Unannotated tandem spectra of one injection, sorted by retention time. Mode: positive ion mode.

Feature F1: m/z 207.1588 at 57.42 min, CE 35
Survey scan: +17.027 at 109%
| mz | I [%] |
| :-: | :-: |
| 88.9854 | 22 |
| 133.0316 | 48 |
| 144.9480 | 37 |
| 149.1660 | 4 |
| 151.0358 | 100 |
| 189.1865 | 10 |

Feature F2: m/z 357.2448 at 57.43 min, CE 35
| mz | I [%] |
| :-: | :-: |
| 225.2383 | 4 |
| 254.2201 | 4 |
| 263.0927 | 5 |
| 283.1803 | 4 |
| 311.0669 | 3 |
| 321.2790 | 5 |
| 338.3474 | 3 |
| 339.2201 | 100 |

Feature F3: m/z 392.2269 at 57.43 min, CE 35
| mz | I [%] |
| :-: | :-: |
| 148.9664 | 100 |
| 149.9677 | 32 |
| 166.9210 | 22 |
| 167.9295 | 7 |
| 257.1764 | 3 |
| 260.8025 | 9 |
| 278.6892 | 7 |
| 280.2066 | 12 |
| 314.8056 | 5 |
| 329.3826 | 4 |
| 342.2809 | 3 |
| 346.7439 | 3 |
| 347.4101 | 4 |
| 357.1469 | 7 |
| 373.8704 | 8 |
| 375.1998 | 7 |

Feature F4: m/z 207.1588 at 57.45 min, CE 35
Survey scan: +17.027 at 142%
| mz | I [%] |
| :-: | :-: |
| 88.9027 | 22 |
| 107.0275 | 4 |
| 132.9259 | 60 |
| 145.0285 | 30 |
| 149.0811 | 4 |
| 151.0632 | 100 |
| 179.0382 | 4 |
| 188.9399 | 8 |

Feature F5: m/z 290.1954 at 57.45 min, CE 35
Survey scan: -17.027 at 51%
| mz | I [%] |
| :-: | :-: |
| 169.1243 | 12 |
| 185.0966 | 6 |
| 226.8001 | 19 |
| 243.1075 | 3 |
| 249.0707 | 5 |
| 255.0267 | 6 |
| 268.9029 | 4 |
| 272.7313 | 100 |

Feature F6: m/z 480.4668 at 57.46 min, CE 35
| mz | I [%] |
| :-: | :-: |
| 169.0156 | 14 |
| 179.0590 | 10 |
| 194.9490 | 11 |
| 223.2056 | 9 |
| 293.1681 | 13 |
| 309.1173 | 10 |
| 361.2297 | 11 |
| 369.0049 | 11 |
| 372.2749 | 12 |
| 380.1635 | 24 |
| 381.2098 | 9 |
| 382.2577 | 17 |
| 387.8894 | 11 |
| 418.1644 | 24 |
| 426.7543 | 17 |
| 434.1123 | 12 |
| 438.7191 | 13 |
| 445.4026 | 25 |
| 453.3149 | 9 |
| 462.1725 | 100 |
| 463.1707 | 50 |
| 471.4328 | 28 |

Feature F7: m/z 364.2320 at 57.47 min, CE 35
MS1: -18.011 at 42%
| mz | I [%] |
| :-: | :-: |
| 122.8976 | 23 |
| 125.8429 | 6 |
| 141.0670 | 14 |
| 152.0938 | 5 |
| 166.9378 | 25 |
| 179.1228 | 14 |
| 202.9345 | 8 |
| 218.2415 | 6 |
| 227.1040 | 11 |
| 228.1392 | 8 |
| 231.8900 | 9 |
| 240.8416 | 9 |
| 252.2982 | 10 |
| 275.8680 | 11 |
| 305.8550 | 18 |
| 320.2526 | 11 |
| 322.9021 | 16 |
| 328.4094 | 19 |
| 329.2773 | 15 |
| 343.1474 | 7 |
| 346.1726 | 100 |
| 347.1098 | 26 |

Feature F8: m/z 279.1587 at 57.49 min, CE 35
| mz | I [%] |
| :-: | :-: |
| 94.9201 | 7 |
| 106.9760 | 4 |
| 149.0380 | 28 |
| 167.0027 | 6 |
| 190.9327 | 4 |
| 193.0330 | 14 |
| 204.8468 | 100 |
| 221.1236 | 17 |
| 233.1433 | 17 |
| 235.1187 | 20 |
| 243.1967 | 4 |
| 250.8995 | 5 |
| 252.9481 | 3 |
| 261.1946 | 34 |
| 263.0591 | 8 |
| 270.2225 | 4 |

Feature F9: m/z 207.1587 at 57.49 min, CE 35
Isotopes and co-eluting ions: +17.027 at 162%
| mz | I [%] |
| :-: | :-: |
| 88.9641 | 24 |
| 133.0771 | 55 |
| 145.0514 | 35 |
| 149.0169 | 3 |
| 151.0698 | 100 |
| 179.0824 | 3 |
| 189.1311 | 9 |
| 190.9061 | 5 |

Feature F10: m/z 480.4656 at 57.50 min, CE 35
| mz | I [%] |
| :-: | :-: |
| 158.9837 | 16 |
| 169.0919 | 31 |
| 242.8302 | 20 |
| 288.0438 | 18 |
| 307.2744 | 47 |
| 354.9668 | 24 |
| 381.4298 | 18 |
| 387.3713 | 16 |
| 392.2518 | 17 |
| 394.0052 | 15 |
| 401.9843 | 15 |
| 403.2516 | 16 |
| 406.9681 | 18 |
| 416.3871 | 15 |
| 421.2522 | 25 |
| 423.1976 | 21 |
| 431.4081 | 20 |
| 434.0576 | 41 |
| 438.1462 | 22 |
| 444.8915 | 54 |
| 462.3299 | 100 |
| 463.1922 | 76 |

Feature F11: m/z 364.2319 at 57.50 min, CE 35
| mz | I [%] |
| :-: | :-: |
| 143.0618 | 10 |
| 157.0158 | 3 |
| 157.9713 | 4 |
| 165.0917 | 6 |
| 167.8728 | 5 |
| 178.0472 | 4 |
| 198.9805 | 4 |
| 218.0528 | 4 |
| 224.0876 | 5 |
| 234.2430 | 5 |
| 253.9594 | 4 |
| 257.1835 | 4 |
| 260.0049 | 4 |
| 270.1111 | 5 |
| 270.8293 | 7 |
| 280.8311 | 4 |
| 285.8569 | 7 |
| 306.3399 | 6 |
| 318.9128 | 4 |
| 335.9808 | 5 |
| 346.1787 | 100 |
| 347.1696 | 19 |

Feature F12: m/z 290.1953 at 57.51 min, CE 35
| mz | I [%] |
| :-: | :-: |
| 155.0082 | 3 |
| 169.0128 | 7 |
| 177.0480 | 4 |
| 177.9893 | 6 |
| 185.0845 | 3 |
| 226.7743 | 32 |
| 244.8611 | 3 |
| 246.1448 | 7 |
| 249.0742 | 3 |
| 254.1022 | 3 |
| 255.0925 | 15 |
| 269.1612 | 5 |
| 272.2993 | 27 |
| 273.0749 | 100 |

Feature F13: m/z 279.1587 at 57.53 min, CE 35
| mz | I [%] |
| :-: | :-: |
| 81.0068 | 3 |
| 95.1049 | 11 |
| 123.0083 | 7 |
| 128.8869 | 3 |
| 147.1821 | 5 |
| 148.9678 | 43 |
| 180.9570 | 6 |
| 192.9444 | 12 |
| 204.9576 | 100 |
| 208.8614 | 5 |
| 221.1384 | 27 |
| 223.2379 | 6 |
| 235.2339 | 25 |
| 237.1034 | 7 |
| 243.2331 | 15 |
| 261.0774 | 42 |

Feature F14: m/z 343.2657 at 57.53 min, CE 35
| mz | I [%] |
| :-: | :-: |
| 325.2358 | 100 |

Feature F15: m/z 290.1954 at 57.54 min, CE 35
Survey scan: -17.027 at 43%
| mz | I [%] |
| :-: | :-: |
| 169.0425 | 9 |
| 211.1504 | 4 |
| 227.1309 | 10 |
| 248.9059 | 7 |
| 255.0684 | 9 |
| 273.0769 | 100 |

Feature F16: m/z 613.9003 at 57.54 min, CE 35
| mz | I [%] |
| :-: | :-: |
| 250.8887 | 42 |
| 267.1906 | 24 |
| 283.2034 | 51 |
| 305.2554 | 25 |
| 341.1813 | 33 |
| 372.0857 | 91 |
| 377.2800 | 24 |
| 388.9490 | 68 |
| 393.4861 | 37 |
| 408.2993 | 51 |
| 427.2863 | 61 |
| 433.3902 | 52 |
| 443.6865 | 24 |
| 468.4881 | 100 |
| 481.4120 | 64 |
| 525.1313 | 40 |
| 555.3122 | 92 |
| 578.3276 | 48 |
| 594.1112 | 39 |
| 595.3526 | 98 |
| 596.3775 | 60 |
| 597.2766 | 33 |

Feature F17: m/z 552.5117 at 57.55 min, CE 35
| mz | I [%] |
| :-: | :-: |
| 215.0471 | 24 |
| 225.1141 | 23 |
| 259.1274 | 18 |
| 260.1594 | 36 |
| 266.1381 | 19 |
| 283.1609 | 42 |
| 293.2943 | 26 |
| 320.2097 | 19 |
| 381.2061 | 49 |
| 425.5031 | 23 |
| 429.3218 | 26 |
| 431.9136 | 25 |
| 438.3837 | 30 |
| 447.1932 | 17 |
| 480.4802 | 40 |
| 488.3585 | 71 |
| 493.2672 | 19 |
| 494.4252 | 76 |
| 517.6192 | 23 |
| 534.3797 | 52 |
| 535.0584 | 100 |
| 543.0993 | 38 |

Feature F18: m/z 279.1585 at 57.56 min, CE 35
| mz | I [%] |
| :-: | :-: |
| 125.0191 | 3 |
| 147.1668 | 3 |
| 149.0415 | 26 |
| 167.0342 | 4 |
| 174.9364 | 5 |
| 187.0951 | 8 |
| 190.8894 | 3 |
| 192.9422 | 11 |
| 201.0419 | 4 |
| 204.8517 | 100 |
| 206.9461 | 4 |
| 221.0917 | 18 |
| 233.1056 | 8 |
| 234.9321 | 12 |
| 243.1630 | 8 |
| 247.1399 | 4 |
| 251.0297 | 10 |
| 261.1620 | 36 |
| 262.9913 | 5 |

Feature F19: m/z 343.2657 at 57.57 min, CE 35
| mz | I [%] |
| :-: | :-: |
| 307.3457 | 3 |
| 325.2076 | 100 |

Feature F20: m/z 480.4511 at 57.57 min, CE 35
| mz | I [%] |
| :-: | :-: |
| 151.0611 | 10 |
| 207.0286 | 9 |
| 237.8692 | 9 |
| 265.2399 | 41 |
| 321.2802 | 9 |
| 364.9867 | 13 |
| 371.1689 | 27 |
| 379.2411 | 13 |
| 408.0475 | 10 |
| 417.2063 | 10 |
| 421.0264 | 15 |
| 422.8854 | 36 |
| 426.7985 | 9 |
| 430.6953 | 10 |
| 434.2209 | 8 |
| 435.0673 | 26 |
| 439.2564 | 17 |
| 443.6935 | 25 |
| 444.9953 | 30 |
| 460.3419 | 14 |
| 462.1507 | 69 |
| 462.9841 | 100 |

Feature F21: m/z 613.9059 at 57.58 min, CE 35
| mz | I [%] |
| :-: | :-: |
| 198.1609 | 34 |
| 221.2246 | 10 |
| 267.2398 | 16 |
| 278.3301 | 13 |
| 307.2575 | 15 |
| 353.6919 | 32 |
| 356.2035 | 54 |
| 358.1522 | 17 |
| 410.1331 | 18 |
| 411.0427 | 67 |
| 451.0099 | 18 |
| 479.4351 | 48 |
| 490.5081 | 21 |
| 513.3055 | 15 |
| 553.3937 | 58 |
| 555.4785 | 9 |
| 557.6006 | 43 |
| 587.3875 | 42 |
| 595.2753 | 100 |
| 596.7537 | 72 |

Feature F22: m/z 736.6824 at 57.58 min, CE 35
| mz | I [%] |
| :-: | :-: |
| 450.2864 | 73 |
| 502.4677 | 25 |
| 503.2135 | 63 |
| 512.0952 | 47 |
| 517.4542 | 88 |
| 521.1158 | 34 |
| 655.4413 | 100 |
| 657.5306 | 45 |
| 662.2882 | 82 |
| 683.2141 | 70 |

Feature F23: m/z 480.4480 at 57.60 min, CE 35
| mz | I [%] |
| :-: | :-: |
| 188.1548 | 16 |
| 214.7527 | 8 |
| 227.1401 | 12 |
| 254.8232 | 12 |
| 293.2104 | 17 |
| 295.1748 | 9 |
| 323.1781 | 13 |
| 333.0844 | 13 |
| 336.9214 | 8 |
| 368.2618 | 24 |
| 390.9699 | 8 |
| 395.2448 | 24 |
| 399.3235 | 13 |
| 406.3379 | 11 |
| 420.1331 | 9 |
| 423.1371 | 54 |
| 433.6677 | 9 |
| 437.1365 | 10 |
| 444.2474 | 41 |
| 450.7591 | 32 |
| 462.2430 | 34 |
| 463.1908 | 100 |

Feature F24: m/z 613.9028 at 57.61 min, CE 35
| mz | I [%] |
| :-: | :-: |
| 266.9706 | 15 |
| 289.2925 | 34 |
| 297.1158 | 36 |
| 321.0927 | 16 |
| 358.2195 | 87 |
| 362.3563 | 15 |
| 388.8924 | 15 |
| 397.3011 | 21 |
| 455.4601 | 54 |
| 481.4236 | 19 |
| 493.5294 | 24 |
| 495.1099 | 19 |
| 509.4776 | 16 |
| 553.3268 | 17 |
| 555.9637 | 73 |
| 569.3234 | 40 |
| 578.3463 | 28 |
| 582.2388 | 48 |
| 583.3783 | 23 |
| 585.7500 | 21 |
| 595.3269 | 100 |
| 596.5007 | 13 |

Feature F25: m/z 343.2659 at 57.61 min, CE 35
| mz | I [%] |
| :-: | :-: |
| 307.2296 | 4 |
| 325.1912 | 100 |

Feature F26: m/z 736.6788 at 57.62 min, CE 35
| mz | I [%] |
| :-: | :-: |
| 464.7188 | 38 |
| 468.0135 | 22 |
| 496.0542 | 39 |
| 535.2211 | 31 |
| 583.1180 | 38 |
| 691.6263 | 100 |
| 718.1403 | 62 |
| 719.0244 | 41 |

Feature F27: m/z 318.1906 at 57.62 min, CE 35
| mz | I [%] |
| :-: | :-: |
| 97.0187 | 8 |
| 98.9536 | 8 |
| 109.0188 | 7 |
| 110.8766 | 6 |
| 123.0591 | 14 |
| 124.8439 | 7 |
| 156.8010 | 5 |
| 165.0348 | 4 |
| 167.1480 | 4 |
| 168.9907 | 6 |
| 170.8398 | 4 |
| 182.9394 | 4 |
| 242.8582 | 6 |
| 255.1752 | 8 |
| 261.2378 | 4 |
| 269.1105 | 7 |
| 276.8112 | 4 |
| 282.8024 | 37 |
| 287.2377 | 6 |
| 299.3595 | 6 |
| 300.0864 | 19 |
| 300.9880 | 100 |

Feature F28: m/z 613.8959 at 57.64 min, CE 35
| mz | I [%] |
| :-: | :-: |
| 194.1949 | 26 |
| 285.1758 | 33 |
| 293.2148 | 27 |
| 297.9301 | 21 |
| 357.9771 | 16 |
| 368.7089 | 47 |
| 381.1749 | 15 |
| 383.2412 | 24 |
| 409.2283 | 25 |
| 455.4275 | 21 |
| 464.7825 | 29 |
| 506.3865 | 18 |
| 553.4694 | 32 |
| 564.4901 | 18 |
| 567.4925 | 100 |
| 570.6390 | 73 |
| 577.1219 | 34 |
| 583.6307 | 19 |
| 585.8025 | 25 |
| 595.5427 | 49 |
| 596.5949 | 35 |
| 598.6569 | 28 |

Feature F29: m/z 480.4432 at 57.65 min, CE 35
| mz | I [%] |
| :-: | :-: |
| 210.9203 | 12 |
| 221.7812 | 7 |
| 224.9662 | 9 |
| 233.1880 | 20 |
| 253.1995 | 11 |
| 257.1238 | 10 |
| 293.1020 | 9 |
| 318.8571 | 12 |
| 322.0748 | 12 |
| 377.7822 | 16 |
| 389.2905 | 11 |
| 390.8004 | 12 |
| 399.2283 | 12 |
| 417.4076 | 8 |
| 420.6894 | 16 |
| 423.1992 | 50 |
| 434.1494 | 16 |
| 434.9132 | 9 |
| 445.1534 | 21 |
| 448.3441 | 12 |
| 462.2699 | 100 |
| 463.1692 | 32 |

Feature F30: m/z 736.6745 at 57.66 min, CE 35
| mz | I [%] |
| :-: | :-: |
| 297.2379 | 12 |
| 461.1483 | 20 |
| 578.5026 | 38 |
| 589.9058 | 19 |
| 603.6197 | 14 |
| 638.4075 | 50 |
| 666.6730 | 19 |
| 677.4778 | 9 |
| 692.4662 | 5 |
| 716.2329 | 11 |
| 719.0742 | 100 |

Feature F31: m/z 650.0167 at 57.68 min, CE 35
| mz | I [%] |
| :-: | :-: |
| 337.3708 | 75 |
| 403.3156 | 59 |
| 408.0999 | 24 |
| 479.4651 | 43 |
| 555.5535 | 51 |
| 591.3625 | 27 |
| 602.0783 | 100 |
| 631.2076 | 91 |
| 632.5523 | 57 |

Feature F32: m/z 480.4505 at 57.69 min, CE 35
| mz | I [%] |
| :-: | :-: |
| 165.0019 | 7 |
| 249.0186 | 5 |
| 267.2455 | 10 |
| 284.8827 | 11 |
| 294.0258 | 25 |
| 296.2809 | 13 |
| 309.1214 | 20 |
| 328.9313 | 7 |
| 351.3408 | 6 |
| 393.3701 | 9 |
| 402.7901 | 8 |
| 411.2332 | 6 |
| 417.3989 | 8 |
| 422.0696 | 11 |
| 423.2844 | 13 |
| 431.3156 | 7 |
| 442.5097 | 15 |
| 443.9887 | 7 |
| 445.3880 | 8 |
| 462.3567 | 100 |
| 463.3835 | 27 |
| 466.9431 | 9 |

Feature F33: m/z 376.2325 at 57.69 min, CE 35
| mz | I [%] |
| :-: | :-: |
| 134.9256 | 4 |
| 157.0264 | 4 |
| 181.1296 | 8 |
| 182.9536 | 10 |
| 214.7699 | 6 |
| 223.0922 | 11 |
| 241.1942 | 5 |
| 263.1324 | 6 |
| 274.3159 | 5 |
| 274.9492 | 5 |
| 295.2505 | 4 |
| 300.2452 | 4 |
| 301.1293 | 6 |
| 317.8265 | 5 |
| 327.2793 | 11 |
| 334.8954 | 16 |
| 339.4074 | 5 |
| 340.8526 | 45 |
| 345.1779 | 7 |
| 358.3053 | 100 |
| 359.1256 | 28 |
| 366.3739 | 11 |

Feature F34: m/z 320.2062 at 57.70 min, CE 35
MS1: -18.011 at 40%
| mz | I [%] |
| :-: | :-: |
| 99.0421 | 20 |
| 111.1460 | 7 |
| 112.9401 | 27 |
| 122.8849 | 12 |
| 125.0414 | 11 |
| 127.1129 | 14 |
| 138.9440 | 16 |
| 179.0209 | 8 |
| 184.9036 | 12 |
| 195.0574 | 7 |
| 227.0077 | 14 |
| 235.1988 | 13 |
| 243.0887 | 25 |
| 274.1346 | 12 |
| 275.1820 | 8 |
| 278.9686 | 12 |
| 284.3249 | 21 |
| 285.0574 | 40 |
| 289.1391 | 9 |
| 297.0567 | 8 |
| 302.2445 | 91 |
| 302.9608 | 100 |

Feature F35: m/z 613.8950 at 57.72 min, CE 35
| mz | I [%] |
| :-: | :-: |
| 224.9696 | 35 |
| 311.1570 | 51 |
| 327.3853 | 28 |
| 351.2836 | 19 |
| 353.0496 | 21 |
| 369.3641 | 38 |
| 405.3393 | 24 |
| 413.6739 | 46 |
| 422.9907 | 24 |
| 424.9412 | 25 |
| 433.5296 | 43 |
| 439.4656 | 90 |
| 451.4124 | 42 |
| 465.1813 | 100 |
| 467.3045 | 24 |
| 479.9756 | 24 |
| 512.2563 | 37 |
| 555.6915 | 38 |
| 560.2746 | 22 |
| 566.9301 | 22 |
| 595.1132 | 28 |
| 595.8629 | 38 |

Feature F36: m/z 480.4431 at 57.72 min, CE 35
| mz | I [%] |
| :-: | :-: |
| 152.8827 | 33 |
| 229.0824 | 17 |
| 284.7372 | 40 |
| 295.1927 | 24 |
| 308.8393 | 40 |
| 317.3022 | 23 |
| 350.9919 | 29 |
| 364.2166 | 23 |
| 366.2214 | 19 |
| 377.2962 | 21 |
| 393.2878 | 24 |
| 409.1502 | 24 |
| 421.2525 | 18 |
| 425.1277 | 17 |
| 426.7641 | 78 |
| 435.2264 | 16 |
| 436.2936 | 66 |
| 439.0709 | 38 |
| 444.9839 | 23 |
| 461.9626 | 70 |
| 462.9134 | 100 |
| 463.6694 | 51 |

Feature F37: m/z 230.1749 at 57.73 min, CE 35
| mz | I [%] |
| :-: | :-: |
| 212.1058 | 100 |

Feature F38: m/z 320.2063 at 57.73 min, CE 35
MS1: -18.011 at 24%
| mz | I [%] |
| :-: | :-: |
| 96.9040 | 10 |
| 113.0121 | 5 |
| 123.0358 | 21 |
| 127.0817 | 12 |
| 156.9608 | 6 |
| 164.9662 | 8 |
| 169.1398 | 5 |
| 184.9561 | 15 |
| 195.1622 | 9 |
| 204.2221 | 6 |
| 235.0984 | 5 |
| 249.2022 | 6 |
| 260.2266 | 5 |
| 270.8535 | 11 |
| 275.0650 | 5 |
| 278.9701 | 11 |
| 284.2018 | 25 |
| 284.9804 | 60 |
| 289.0038 | 9 |
| 302.1198 | 55 |
| 302.9697 | 100 |
| 311.8152 | 6 |

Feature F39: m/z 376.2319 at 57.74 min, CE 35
| mz | I [%] |
| :-: | :-: |
| 140.9918 | 6 |
| 167.0948 | 10 |
| 169.2000 | 7 |
| 230.8437 | 6 |
| 247.1451 | 8 |
| 273.9888 | 7 |
| 285.3072 | 5 |
| 295.2823 | 12 |
| 304.0056 | 7 |
| 313.3141 | 7 |
| 313.9920 | 6 |
| 316.3330 | 14 |
| 317.1155 | 6 |
| 319.3099 | 10 |
| 326.7722 | 16 |
| 330.0013 | 15 |
| 334.2610 | 7 |
| 335.0495 | 8 |
| 341.1459 | 23 |
| 355.2530 | 5 |
| 358.1356 | 100 |
| 359.0491 | 59 |

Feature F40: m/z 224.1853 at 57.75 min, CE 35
| mz | I [%] |
| :-: | :-: |
| 200.7714 | 6 |
| 206.9967 | 100 |
| 208.1293 | 29 |

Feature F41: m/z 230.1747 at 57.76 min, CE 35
| mz | I [%] |
| :-: | :-: |
| 212.1447 | 100 |

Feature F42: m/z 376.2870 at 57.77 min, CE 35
| mz | I [%] |
| :-: | :-: |
| 131.0279 | 5 |
| 137.0008 | 5 |
| 199.1307 | 10 |
| 221.0656 | 7 |
| 223.2156 | 5 |
| 289.1211 | 9 |
| 312.8794 | 13 |
| 317.0485 | 9 |
| 318.2937 | 10 |
| 323.1916 | 6 |
| 327.0890 | 27 |
| 331.1160 | 27 |
| 333.1024 | 10 |
| 334.8669 | 23 |
| 340.0519 | 9 |
| 341.0100 | 70 |
| 344.9423 | 7 |
| 347.8705 | 6 |
| 352.8573 | 8 |
| 357.2411 | 12 |
| 358.3617 | 100 |
| 359.0685 | 73 |

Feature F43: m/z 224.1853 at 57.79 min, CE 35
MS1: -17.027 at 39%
| mz | I [%] |
| :-: | :-: |
| 182.9057 | 90 |
| 200.9360 | 3 |
| 207.0280 | 100 |
| 207.9541 | 26 |

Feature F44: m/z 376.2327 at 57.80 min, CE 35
| mz | I [%] |
| :-: | :-: |
| 112.9510 | 21 |
| 123.0721 | 9 |
| 124.9967 | 16 |
| 138.8832 | 9 |
| 165.8702 | 13 |
| 170.0738 | 8 |
| 177.0615 | 8 |
| 180.1225 | 10 |
| 181.0226 | 8 |
| 203.1332 | 7 |
| 241.2318 | 12 |
| 259.0790 | 8 |
| 267.2169 | 11 |
| 305.2101 | 12 |
| 314.1234 | 20 |
| 334.8938 | 21 |
| 340.8932 | 57 |
| 344.9877 | 8 |
| 348.4297 | 18 |
| 358.2561 | 86 |
| 358.9974 | 100 |
| 367.1004 | 16 |

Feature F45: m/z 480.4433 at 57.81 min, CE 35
| mz | I [%] |
| :-: | :-: |
| 229.0686 | 23 |
| 236.2091 | 16 |
| 261.0725 | 20 |
| 322.1472 | 11 |
| 336.9894 | 20 |
| 356.7898 | 18 |
| 367.4504 | 19 |
| 394.2257 | 13 |
| 411.2568 | 21 |
| 419.4476 | 12 |
| 421.2827 | 26 |
| 422.2047 | 25 |
| 424.3142 | 12 |
| 431.2511 | 45 |
| 434.8588 | 19 |
| 435.4593 | 22 |
| 438.1977 | 18 |
| 439.0222 | 65 |
| 444.9601 | 62 |
| 457.5345 | 13 |
| 462.2132 | 100 |
| 463.1244 | 73 |

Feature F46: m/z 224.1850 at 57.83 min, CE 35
| mz | I [%] |
| :-: | :-: |
| 182.8822 | 93 |
| 200.9280 | 4 |
| 207.1201 | 100 |
| 208.0677 | 24 |

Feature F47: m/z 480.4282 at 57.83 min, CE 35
| mz | I [%] |
| :-: | :-: |
| 169.0236 | 28 |
| 185.2238 | 20 |
| 213.1639 | 16 |
| 332.3866 | 15 |
| 340.0286 | 11 |
| 349.1620 | 11 |
| 351.3761 | 11 |
| 363.2950 | 32 |
| 364.3626 | 18 |
| 379.2663 | 17 |
| 382.2675 | 46 |
| 392.1738 | 38 |
| 393.2710 | 13 |
| 408.3893 | 17 |
| 421.1161 | 38 |
| 422.2855 | 38 |
| 434.2545 | 13 |
| 439.1421 | 44 |
| 444.7075 | 27 |
| 462.2632 | 100 |
| 463.1093 | 21 |
| 466.0225 | 12 |

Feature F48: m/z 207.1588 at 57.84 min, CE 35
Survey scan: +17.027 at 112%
| mz | I [%] |
| :-: | :-: |
| 88.9257 | 23 |
| 133.0017 | 54 |
| 145.0513 | 31 |
| 151.0481 | 100 |
| 189.1918 | 10 |

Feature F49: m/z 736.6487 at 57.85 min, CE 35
| mz | I [%] |
| :-: | :-: |
| 393.0668 | 42 |
| 423.1915 | 31 |
| 492.3693 | 63 |
| 660.6575 | 100 |
| 690.9624 | 25 |
| 693.1260 | 16 |
| 700.0515 | 12 |
| 718.6194 | 61 |

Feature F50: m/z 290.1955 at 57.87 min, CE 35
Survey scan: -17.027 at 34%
| mz | I [%] |
| :-: | :-: |
| 157.0620 | 4 |
| 168.9295 | 6 |
| 213.0751 | 3 |
| 232.9426 | 4 |
| 246.1046 | 6 |
| 249.0666 | 10 |
| 255.0068 | 9 |
| 262.3004 | 5 |
| 273.0660 | 100 |

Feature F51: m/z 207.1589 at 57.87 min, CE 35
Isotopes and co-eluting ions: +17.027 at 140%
| mz | I [%] |
| :-: | :-: |
| 88.9387 | 19 |
| 101.0144 | 3 |
| 133.0462 | 54 |
| 145.0410 | 35 |
| 148.9196 | 5 |
| 151.0924 | 100 |
| 189.0889 | 9 |
| 191.0061 | 3 |

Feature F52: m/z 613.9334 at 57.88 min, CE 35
| mz | I [%] |
| :-: | :-: |
| 223.1187 | 20 |
| 252.8049 | 27 |
| 287.2653 | 18 |
| 294.8448 | 94 |
| 311.3342 | 40 |
| 314.2479 | 33 |
| 350.7688 | 22 |
| 364.3589 | 30 |
| 369.2769 | 50 |
| 381.4662 | 98 |
| 385.2913 | 100 |
| 423.4313 | 19 |
| 489.8183 | 41 |
| 498.8101 | 39 |
| 505.5831 | 25 |
| 513.0800 | 22 |
| 539.4781 | 83 |
| 544.0891 | 33 |
| 567.8763 | 68 |
| 569.8677 | 95 |
| 595.3871 | 86 |
| 596.3517 | 60 |

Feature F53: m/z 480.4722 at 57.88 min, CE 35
| mz | I [%] |
| :-: | :-: |
| 156.8407 | 14 |
| 180.9386 | 23 |
| 274.0140 | 10 |
| 280.2645 | 42 |
| 282.9460 | 11 |
| 295.1969 | 16 |
| 307.0345 | 15 |
| 331.3076 | 24 |
| 375.2795 | 18 |
| 378.4385 | 20 |
| 379.4608 | 13 |
| 394.1313 | 16 |
| 407.2263 | 16 |
| 423.3211 | 17 |
| 425.0680 | 10 |
| 426.4331 | 19 |
| 427.1402 | 22 |
| 430.4178 | 16 |
| 445.3614 | 15 |
| 448.7168 | 14 |
| 462.5614 | 100 |
| 463.1736 | 77 |

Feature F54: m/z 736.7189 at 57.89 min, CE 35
| mz | I [%] |
| :-: | :-: |
| 325.1522 | 35 |
| 346.2141 | 13 |
| 534.6194 | 15 |
| 558.1349 | 87 |
| 622.3531 | 29 |
| 662.8288 | 29 |
| 690.7838 | 43 |
| 700.7021 | 100 |
| 708.6335 | 23 |
| 718.1513 | 46 |
| 718.7587 | 91 |

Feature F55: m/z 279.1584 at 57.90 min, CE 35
| mz | I [%] |
| :-: | :-: |
| 94.8708 | 4 |
| 97.0737 | 4 |
| 120.8598 | 3 |
| 132.9759 | 3 |
| 149.0145 | 46 |
| 173.1309 | 6 |
| 180.1193 | 3 |
| 183.0667 | 3 |
| 191.1132 | 12 |
| 192.8213 | 11 |
| 203.2148 | 4 |
| 204.8180 | 100 |
| 207.0718 | 3 |
| 221.1056 | 30 |
| 233.0879 | 14 |
| 235.1667 | 23 |
| 237.8754 | 6 |
| 243.0222 | 4 |
| 252.9838 | 4 |
| 261.0869 | 44 |
| 262.9447 | 16 |

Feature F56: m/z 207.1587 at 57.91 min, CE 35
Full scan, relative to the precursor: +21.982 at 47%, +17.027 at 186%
| mz | I [%] |
| :-: | :-: |
| 88.9982 | 25 |
| 107.0232 | 3 |
| 133.0252 | 57 |
| 145.0343 | 27 |
| 150.9584 | 100 |
| 179.0716 | 3 |
| 189.1344 | 11 |
| 191.0011 | 4 |

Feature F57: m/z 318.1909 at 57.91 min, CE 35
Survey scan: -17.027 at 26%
| mz | I [%] |
| :-: | :-: |
| 96.9563 | 18 |
| 98.9028 | 14 |
| 100.9181 | 9 |
| 108.9791 | 8 |
| 114.9774 | 6 |
| 122.8781 | 13 |
| 141.1058 | 5 |
| 155.0476 | 5 |
| 156.9331 | 29 |
| 164.9142 | 12 |
| 169.1185 | 13 |
| 183.1274 | 8 |
| 215.0256 | 9 |
| 243.1471 | 12 |
| 254.8488 | 13 |
| 262.3146 | 7 |
| 268.9771 | 7 |
| 273.0227 | 11 |
| 277.0591 | 8 |
| 282.6972 | 33 |
| 300.0319 | 59 |
| 301.0640 | 100 |

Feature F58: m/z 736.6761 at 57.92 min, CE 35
| mz | I [%] |
| :-: | :-: |
| 388.0500 | 24 |
| 477.8558 | 90 |
| 478.5187 | 26 |
| 548.5090 | 64 |
| 569.2880 | 56 |
| 607.5535 | 55 |
| 618.3786 | 28 |
| 632.5234 | 64 |
| 649.6109 | 20 |
| 676.4100 | 41 |
| 683.0290 | 60 |
| 700.1398 | 40 |
| 718.0030 | 100 |
| 719.3942 | 36 |

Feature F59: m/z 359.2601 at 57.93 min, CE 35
| mz | I [%] |
| :-: | :-: |
| 192.9729 | 3 |
| 203.0838 | 3 |
| 226.9972 | 5 |
| 247.1546 | 6 |
| 263.1709 | 3 |
| 271.2276 | 4 |
| 313.1523 | 12 |
| 315.9966 | 4 |
| 317.9872 | 7 |
| 323.1686 | 22 |
| 332.2795 | 3 |
| 341.2155 | 100 |
| 343.1578 | 4 |

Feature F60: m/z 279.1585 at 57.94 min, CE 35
| mz | I [%] |
| :-: | :-: |
| 108.8931 | 4 |
| 148.9915 | 24 |
| 167.0393 | 6 |
| 179.2275 | 5 |
| 192.9700 | 5 |
| 204.8883 | 100 |
| 221.1092 | 11 |
| 233.2134 | 4 |
| 235.0056 | 6 |
| 243.2056 | 4 |
| 261.1997 | 24 |
| 263.0820 | 5 |

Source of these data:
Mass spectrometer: LTQ-FT (Thermo Fisher Scientific)
Sample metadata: blank injection
Dataset: LC-MS analysis of parsley
